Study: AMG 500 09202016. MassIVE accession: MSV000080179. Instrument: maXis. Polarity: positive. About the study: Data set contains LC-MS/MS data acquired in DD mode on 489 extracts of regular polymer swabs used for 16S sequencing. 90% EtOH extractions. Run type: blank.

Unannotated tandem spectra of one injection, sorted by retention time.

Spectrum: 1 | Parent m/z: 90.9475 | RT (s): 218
mz,Relative
78.997,6
83.998,8
87.005,100
88.004,68
89.003,8
90.947,31
//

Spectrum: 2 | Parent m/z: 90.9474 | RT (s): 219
mz,Relative
87.004,100
88.004,37
89.005,9
90.947,47
//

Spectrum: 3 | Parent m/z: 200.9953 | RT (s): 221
mz,Relative
96.055,15
111.967,15
114.971,23
115.977,17
116.979,19
130.941,17
132.962,23
133.990,29
134.972,62
146.960,57
149.985,25
155.977,26
161.108,21
176.970,100
177.977,44
178.998,52
182.966,15
195.004,17
//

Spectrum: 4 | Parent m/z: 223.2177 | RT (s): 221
mz,Relative
95.975,3
97.969,9
109.078,1
113.964,9
131.975,7
136.949,1
137.110,1
139.969,1
141.960,11
149.986,1
157.975,2
159.970,20
164.983,1
177.984,2
182.984,2
200.972,2
219.996,1
223.218,100
//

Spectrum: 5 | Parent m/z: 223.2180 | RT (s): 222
mz,Relative
82.053,2
97.968,7
113.964,14
114.965,1
115.978,1
117.980,2
131.977,4
132.980,1
141.959,3
155.974,3
156.984,1
157.978,2
159.970,23
177.981,6
182.984,2
188.991,1
219.999,1
223.217,100
//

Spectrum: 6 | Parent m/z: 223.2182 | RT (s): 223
mz,Relative
97.969,7
113.962,11
115.977,3
131.975,9
139.962,3
141.958,14
159.969,50
177.981,8
182.986,3
223.218,100
//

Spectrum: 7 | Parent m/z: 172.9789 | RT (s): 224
mz,Relative
89.965,15
90.900,13
117.981,21
119.073,12
125.966,17
129.994,13
131.930,14
133.053,14
143.976,19
144.986,13
148.975,39
149.941,100
149.982,14
150.010,14
151.079,18
153.960,35
155.978,20
167.968,13
//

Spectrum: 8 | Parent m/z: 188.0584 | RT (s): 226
mz,Relative
90.947,15
113.964,16
118.967,35
119.975,99
120.973,13
121.971,13
131.000,20
131.974,52
134.004,25
140.003,13
145.955,12
151.023,22
153.006,12
163.965,32
169.035,100
171.017,13
181.956,24
181.976,17
//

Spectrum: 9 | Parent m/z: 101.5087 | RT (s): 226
mz,Relative
78.929,4
88.021,6
89.004,30
90.947,68
91.947,7
95.005,10
96.008,7
98.006,100
99.003,17
//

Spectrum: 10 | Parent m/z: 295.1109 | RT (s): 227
mz,Relative
113.964,7
116.970,11
118.943,5
131.972,5
148.989,5
155.016,6
165.038,10
174.989,6
178.998,7
249.077,13
254.089,9
267.090,10
270.097,5
272.096,100
273.097,17
274.098,20
290.105,23
293.257,6
//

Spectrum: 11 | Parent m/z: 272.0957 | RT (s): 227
mz,Relative
83.084,12
86.096,14
97.970,16
113.966,20
123.120,14
124.975,9
148.993,10
160.109,13
162.048,11
183.814,11
230.899,20
234.135,12
244.065,11
249.081,13
256.263,10
259.711,12
267.095,10
272.096,100
//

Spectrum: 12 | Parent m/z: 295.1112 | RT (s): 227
mz,Relative
90.947,5
93.068,5
113.966,6
130.975,6
131.977,8
134.973,8
145.000,5
167.053,7
205.020,12
249.080,8
262.870,6
266.186,6
267.094,14
272.094,100
273.096,9
274.094,9
290.102,21
290.876,8
//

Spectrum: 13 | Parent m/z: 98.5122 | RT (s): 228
mz,Relative
77.999,4
87.004,72
95.013,12
96.010,100
97.009,9
//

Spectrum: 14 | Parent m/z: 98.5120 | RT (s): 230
mz,Relative
86.006,8
87.004,84
95.012,7
96.009,100
97.010,6
//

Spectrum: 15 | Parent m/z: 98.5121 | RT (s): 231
mz,Relative
77.999,5
86.006,9
87.004,77
95.012,8
96.009,100
97.010,7
//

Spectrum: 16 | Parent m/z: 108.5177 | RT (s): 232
mz,Relative
77.000,8
86.007,34
87.004,77
89.941,5
90.946,10
95.011,22
95.129,6
96.010,100
97.969,4
98.947,5
99.949,4
105.015,15
106.961,6
//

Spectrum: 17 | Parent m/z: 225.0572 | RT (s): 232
mz,Relative
91.057,16
97.968,40
113.963,44
117.980,26
131.974,32
140.998,8
141.960,31
143.959,8
148.963,6
159.969,100
160.975,11
161.971,25
177.978,19
182.985,15
200.973,9
210.920,10
210.990,10
214.987,10
//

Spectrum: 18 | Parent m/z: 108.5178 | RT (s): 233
mz,Relative
77.001,7
80.936,5
81.937,7
86.008,37
86.988,8
87.005,42
90.945,6
94.014,9
95.013,34
96.009,100
97.011,13
97.953,9
98.950,7
99.947,8
104.016,15
105.015,17
//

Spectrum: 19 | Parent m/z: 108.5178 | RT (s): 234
mz,Relative
77.999,12
86.007,41
87.005,82
90.945,6
95.011,37
96.010,100
97.007,9
104.015,11
105.016,13
//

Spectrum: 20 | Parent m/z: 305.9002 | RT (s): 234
mz,Relative
150.970,11
162.881,13
180.891,11
195.877,15
197.890,26
213.890,23
226.893,43
235.065,16
241.881,11
253.880,38
254.887,27
264.877,17
276.893,40
280.890,11
281.900,16
282.884,100
284.880,16
304.192,19
//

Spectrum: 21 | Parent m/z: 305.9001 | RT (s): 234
mz,Relative
131.085,13
187.879,12
190.872,13
191.882,14
198.898,46
208.884,21
226.896,95
233.915,14
239.059,16
253.882,55
254.883,19
258.885,17
263.051,13
276.900,29
280.885,15
281.876,29
282.885,100
304.262,27
//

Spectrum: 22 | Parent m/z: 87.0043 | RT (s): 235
mz,Relative
86.007,55
87.005,100
87.503,23
//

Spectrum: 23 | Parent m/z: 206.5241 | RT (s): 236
mz,Relative
74.955,17
75.024,17
77.030,14
95.034,15
122.062,20
129.071,18
152.984,15
163.151,17
166.941,20
167.062,15
175.884,17
178.998,25
194.017,100
195.013,32
198.995,15
202.957,18
203.022,21
205.014,27
//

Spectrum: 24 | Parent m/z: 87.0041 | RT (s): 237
mz,Relative
86.007,97
86.060,32
87.003,100
//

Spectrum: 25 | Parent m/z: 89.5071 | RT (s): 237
mz,Relative
86.007,25
87.004,100
//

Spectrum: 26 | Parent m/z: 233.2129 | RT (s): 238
mz,Relative
83.085,49
97.103,51
97.965,51
120.080,100
151.991,61
167.960,69
168.998,51
185.971,50
186.945,60
187.878,53
188.051,50
190.876,58
191.101,57
205.044,76
210.115,51
210.898,97
225.056,50
227.940,63
//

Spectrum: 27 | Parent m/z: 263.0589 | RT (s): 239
mz,Relative
111.115,8
129.090,6
133.078,6
147.009,14
152.073,7
154.964,7
165.016,6
189.026,7
191.037,8
193.033,7
202.025,6
209.051,9
217.051,8
220.930,6
226.888,10
235.062,100
236.066,12
261.131,14
//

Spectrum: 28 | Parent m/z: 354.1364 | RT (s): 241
mz,Relative
138.985,15
154.981,13
156.995,36
172.988,13
175.005,61
191.002,11
193.015,14
198.024,8
200.988,20
218.995,68
235.012,15
237.007,100
242.015,30
313.101,12
331.125,33
332.124,9
349.134,25
354.138,8
//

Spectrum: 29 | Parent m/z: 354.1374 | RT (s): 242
mz,Relative
90.948,13
138.985,13
156.995,33
159.012,9
172.988,12
175.006,42
191.001,9
193.018,8
198.023,8
200.983,11
218.996,62
235.011,9
237.007,100
238.009,11
242.010,16
331.120,30
349.133,43
354.134,9
//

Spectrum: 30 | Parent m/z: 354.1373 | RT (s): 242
mz,Relative
134.972,9
138.986,15
154.978,10
156.997,38
159.010,13
172.991,12
175.006,71
191.003,12
200.984,8
218.995,71
237.006,100
238.009,13
242.015,26
329.136,10
331.121,28
332.122,8
349.131,37
350.131,8
//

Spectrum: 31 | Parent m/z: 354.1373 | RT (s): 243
mz,Relative
116.962,6
128.963,6
138.986,11
156.996,43
175.006,69
191.000,19
193.013,13
198.021,7
200.983,9
218.995,51
235.013,7
237.005,100
242.009,24
329.138,16
331.126,19
332.135,7
349.130,31
354.140,10
//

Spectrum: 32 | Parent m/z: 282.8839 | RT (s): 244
mz,Relative
85.102,83
107.086,99
127.985,58
149.011,56
163.004,62
179.000,96
180.004,72
205.017,60
215.001,65
233.032,60
235.116,76
247.049,100
249.036,97
258.087,65
267.063,58
276.108,67
281.173,59
281.261,99
//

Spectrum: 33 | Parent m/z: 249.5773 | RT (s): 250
mz,Relative
81.069,43
129.993,100
134.970,48
165.017,59
179.002,58
187.020,47
196.022,42
196.977,64
200.902,63
208.032,42
214.982,73
215.889,49
221.010,67
227.891,46
230.990,48
232.987,44
244.890,90
248.046,45
//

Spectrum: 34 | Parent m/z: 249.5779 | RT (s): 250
mz,Relative
112.990,62
115.963,61
120.081,65
129.998,69
131.999,58
133.970,47
140.002,57
151.949,48
175.984,63
179.001,100
203.004,74
205.019,45
216.988,49
218.988,55
221.050,49
230.959,56
232.993,60
242.942,46
//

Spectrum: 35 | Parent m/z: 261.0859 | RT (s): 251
mz,Relative
111.984,29
113.964,17
129.996,30
131.975,35
178.965,18
196.975,26
200.972,18
214.987,100
215.987,20
217.040,22
218.982,33
230.982,50
232.996,79
234.977,32
235.062,23
238.068,26
248.991,81
259.084,23
//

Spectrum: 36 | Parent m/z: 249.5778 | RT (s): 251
mz,Relative
82.054,48
82.959,52
120.080,62
129.995,88
131.973,76
133.973,46
134.975,89
149.019,61
150.969,46
151.993,50
163.118,76
179.001,100
181.021,61
200.084,56
215.095,66
232.998,52
235.062,48
237.077,50
//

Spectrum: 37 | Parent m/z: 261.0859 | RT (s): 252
mz,Relative
111.984,34
113.962,25
129.994,48
131.974,18
163.112,20
171.016,24
196.975,31
200.973,21
212.976,18
214.986,100
216.968,23
218.982,18
230.982,41
232.999,87
234.978,37
238.070,23
248.995,64
250.079,19
//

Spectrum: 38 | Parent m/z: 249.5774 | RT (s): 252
mz,Relative
77.008,57
80.947,54
109.077,52
121.098,49
123.069,47
133.962,55
134.972,47
135.104,48
148.964,69
152.998,47
164.987,46
196.869,45
200.973,71
205.014,94
206.933,46
214.940,100
217.926,52
226.946,84
//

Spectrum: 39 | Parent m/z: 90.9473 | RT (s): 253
mz,Relative
75.946,9
78.999,9
81.937,14
87.003,100
88.005,42
88.073,14
90.948,29
//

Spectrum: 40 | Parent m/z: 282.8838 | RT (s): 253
mz,Relative
81.069,30
160.005,19
166.979,24
196.977,29
205.056,20
208.035,40
226.890,34
231.941,19
242.025,25
242.892,20
247.246,19
248.993,19
250.033,82
258.166,20
263.248,25
265.215,21
281.255,100
282.885,36
//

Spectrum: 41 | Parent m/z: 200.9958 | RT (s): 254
mz,Relative
90.949,46
114.971,63
115.977,77
116.975,37
128.951,57
130.945,35
131.976,93
133.989,37
146.962,60
153.958,57
155.977,66
156.981,54
159.970,71
176.974,44
177.952,71
177.984,60
178.999,100
191.103,34
//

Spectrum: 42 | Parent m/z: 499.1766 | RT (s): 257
mz,Relative
170.914,15
188.925,26
196.933,19
214.940,100
222.949,12
232.951,19
240.954,42
258.969,12
268.984,16
271.006,20
289.016,21
297.020,60
298.999,19
315.029,30
369.102,15
371.089,69
399.087,51
499.177,95
//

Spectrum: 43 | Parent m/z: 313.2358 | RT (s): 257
mz,Relative
86.099,3
90.954,4
116.967,3
139.039,3
144.983,5
154.978,3
192.909,5
210.922,5
244.050,4
246.987,3
249.902,4
266.910,13
284.914,4
302.078,3
306.809,3
311.206,3
311.250,5
313.236,100
//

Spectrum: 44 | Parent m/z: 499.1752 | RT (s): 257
mz,Relative
170.915,21
188.925,39
196.930,18
206.926,10
214.941,64
232.951,16
240.957,35
258.967,15
271.008,27
289.010,16
297.016,44
299.000,12
315.026,38
369.096,10
371.092,65
399.088,38
455.189,12
499.173,100
//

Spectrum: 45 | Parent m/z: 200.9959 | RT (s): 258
mz,Relative
85.104,21
102.945,28
114.973,37
115.977,26
116.965,30
128.950,42
131.972,27
132.960,46
155.987,19
158.964,30
176.971,41
177.015,21
177.960,49
177.979,100
178.957,22
179.000,28
179.996,20
185.949,23
//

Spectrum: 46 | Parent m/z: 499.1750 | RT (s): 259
mz,Relative
85.104,12
170.916,20
188.922,38
196.932,30
206.928,10
214.941,85
232.950,27
240.959,33
250.981,12
258.969,12
271.002,16
289.013,14
297.017,27
315.028,16
371.094,100
399.088,32
455.179,15
499.175,99
//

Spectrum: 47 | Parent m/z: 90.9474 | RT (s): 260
mz,Relative
77.996,9
79.003,11
79.020,11
87.004,100
87.981,13
88.005,63
89.003,11
90.947,35
//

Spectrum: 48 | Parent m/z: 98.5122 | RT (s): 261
mz,Relative
86.007,7
87.004,65
95.012,11
96.009,100
97.010,6
//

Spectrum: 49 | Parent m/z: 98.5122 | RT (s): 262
mz,Relative
77.999,6
86.007,8
87.004,96
95.012,10
96.009,100
//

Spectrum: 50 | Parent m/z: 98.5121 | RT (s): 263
mz,Relative
86.006,11
87.004,80
90.947,7
95.011,8
96.009,100
97.011,5
//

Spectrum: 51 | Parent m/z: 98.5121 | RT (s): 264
mz,Relative
86.007,7
87.004,64
95.011,5
96.009,100
97.009,6
//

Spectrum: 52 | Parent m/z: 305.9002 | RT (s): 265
mz,Relative
149.085,19
172.861,18
179.871,18
180.890,19
198.902,35
208.885,20
213.883,34
226.896,87
235.058,20
253.882,40
258.885,41
264.872,18
276.896,55
282.883,100
283.888,19
304.181,22
304.268,28
304.316,28
//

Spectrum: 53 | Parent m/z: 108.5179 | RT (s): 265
mz,Relative
86.007,15
86.026,7
87.004,100
88.003,5
94.013,6
95.012,14
96.008,63
99.946,5
104.016,6
106.014,5
//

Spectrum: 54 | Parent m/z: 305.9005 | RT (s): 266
mz,Relative
120.086,12
180.887,36
190.873,15
208.884,17
209.895,15
213.885,13
215.906,12
226.894,79
235.064,14
253.882,34
254.884,19
262.885,13
263.064,12
264.881,13
280.885,23
281.874,35
282.885,100
284.888,14
//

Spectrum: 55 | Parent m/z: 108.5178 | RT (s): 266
mz,Relative
77.003,4
77.999,10
86.006,40
87.004,70
88.952,7
90.948,5
95.013,40
96.010,100
97.009,6
97.951,10
104.017,16
105.014,19
//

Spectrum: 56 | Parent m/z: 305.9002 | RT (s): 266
mz,Relative
119.978,25
179.881,18
180.886,36
195.875,23
197.893,19
199.177,18
208.879,22
213.888,29
215.905,42
224.899,30
226.893,100
235.060,31
253.880,36
254.890,24
255.876,22
280.888,20
282.883,95
304.303,28
//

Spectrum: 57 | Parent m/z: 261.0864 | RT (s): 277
mz,Relative
107.074,57
111.982,23
113.962,19
116.966,19
120.082,83
121.087,18
131.973,43
168.928,26
200.969,40
214.986,100
216.964,34
218.984,41
230.981,16
232.995,62
234.979,19
235.066,30
241.001,17
248.993,67
//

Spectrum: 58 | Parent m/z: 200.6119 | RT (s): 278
mz,Relative
102.955,25
114.970,42
116.967,38
128.952,58
131.979,35
132.962,49
133.990,45
134.974,71
148.989,37
150.974,18
155.976,21
158.962,35
159.972,30
160.991,32
174.991,28
176.984,36
177.980,24
179.001,100
//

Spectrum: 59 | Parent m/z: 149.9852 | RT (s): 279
mz,Relative
93.074,16
105.964,100
107.086,13
108.962,16
121.957,25
126.003,18
127.887,23
130.935,16
130.958,12
131.967,8
136.951,14
136.981,11
140.950,35
144.964,19
//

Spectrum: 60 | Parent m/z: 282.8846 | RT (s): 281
mz,Relative
162.079,39
173.969,41
183.178,43
193.103,40
203.020,40
210.900,47
220.887,37
231.902,48
236.056,46
236.894,38
245.233,36
249.053,55
258.096,48
259.897,44
265.259,58
281.176,100
281.234,69
282.882,89
//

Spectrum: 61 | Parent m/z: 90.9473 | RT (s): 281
mz,Relative
77.999,17
87.004,100
88.006,54
90.948,39
//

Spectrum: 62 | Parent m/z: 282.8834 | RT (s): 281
mz,Relative
81.047,44
84.089,45
95.084,100
108.089,43
121.107,45
134.982,37
141.130,40
199.907,36
200.061,44
208.889,57
215.022,57
251.066,49
258.090,35
259.025,69
259.163,46
274.874,40
280.879,38
281.257,76
//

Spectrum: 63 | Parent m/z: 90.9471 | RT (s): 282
mz,Relative
87.004,100
88.004,17
88.026,7
88.099,8
89.005,7
90.947,19
//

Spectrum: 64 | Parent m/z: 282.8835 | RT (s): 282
mz,Relative
95.087,53
102.120,23
131.979,35
133.084,32
155.988,28
187.997,25
213.890,39
226.888,26
241.058,32
243.061,23
257.890,25
264.210,25
270.901,21
281.075,27
281.178,26
281.216,29
281.293,24
282.884,100
//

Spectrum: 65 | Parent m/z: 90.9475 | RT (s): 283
mz,Relative
83.999,12
85.007,9
87.004,100
88.003,10
88.997,14
90.948,21
//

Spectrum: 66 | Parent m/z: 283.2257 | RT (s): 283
mz,Relative
86.043,5
93.069,5
109.103,5
113.962,11
116.962,5
137.099,5
164.896,5
208.886,8
211.105,5
219.873,8
226.905,7
233.909,5
247.903,5
248.255,6
264.882,5
276.850,5
281.178,8
283.225,100
//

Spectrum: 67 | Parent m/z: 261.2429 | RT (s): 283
mz,Relative
89.055,31
91.053,39
107.071,100
111.074,32
122.973,39
137.130,34
150.970,51
165.106,27
177.148,28
178.978,32
179.052,27
191.040,74
214.996,45
224.902,51
226.051,42
232.999,41
236.903,32
240.237,46
//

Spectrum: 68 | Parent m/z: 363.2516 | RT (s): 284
mz,Relative
89.061,3
150.971,3
162.983,3
181.007,5
187.040,2
198.895,2
243.140,3
287.133,2
315.048,3
315.160,2
317.159,2
333.174,49
334.177,6
335.175,4
339.055,2
348.700,2
361.145,2
363.251,100
//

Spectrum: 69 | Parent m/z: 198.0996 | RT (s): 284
mz,Relative
108.958,13
113.963,14
116.963,27
126.135,14
130.977,24
131.973,39
134.974,41
138.057,13
143.980,14
146.977,29
149.134,19
150.973,15
156.966,24
167.089,17
177.010,27
179.002,100
187.011,15
191.007,16
//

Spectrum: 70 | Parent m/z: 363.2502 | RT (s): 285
mz,Relative
116.963,4
132.958,4
141.002,5
150.971,6
162.970,4
179.004,4
180.998,3
213.112,3
289.144,4
315.159,3
317.159,3
333.174,52
334.177,6
345.195,3
361.204,3
361.230,3
361.328,3
363.251,100
//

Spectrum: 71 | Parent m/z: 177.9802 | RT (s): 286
mz,Relative
90.948,65
100.935,75
101.021,59
104.947,61
108.960,63
115.967,63
119.048,53
121.100,57
134.976,59
135.928,71
148.972,61
153.956,67
155.932,57
159.963,75
160.069,67
163.132,78
163.982,100
177.980,92
//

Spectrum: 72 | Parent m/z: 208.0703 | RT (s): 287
mz,Relative
90.947,9
113.964,16
131.973,24
148.968,12
150.986,10
152.011,9
152.964,9
164.968,13
166.979,100
170.975,7
176.965,8
182.975,8
184.988,59
185.994,9
194.975,32
196.977,7
200.985,14
202.999,19
//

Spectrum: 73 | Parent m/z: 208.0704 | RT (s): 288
mz,Relative
90.945,7
113.964,10
131.973,11
148.969,11
152.007,21
164.981,8
166.979,100
168.957,7
170.974,15
176.974,8
180.959,9
182.975,8
182.994,13
184.991,69
194.975,59
196.981,7
198.971,9
203.003,13
//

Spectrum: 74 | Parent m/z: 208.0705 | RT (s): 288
mz,Relative
90.947,7
113.965,20
131.975,20
138.985,12
148.969,9
149.021,9
152.008,19
164.966,7
166.980,100
167.984,14
178.982,10
182.994,8
184.990,85
194.976,47
195.977,8
196.987,10
200.986,13
203.002,14
//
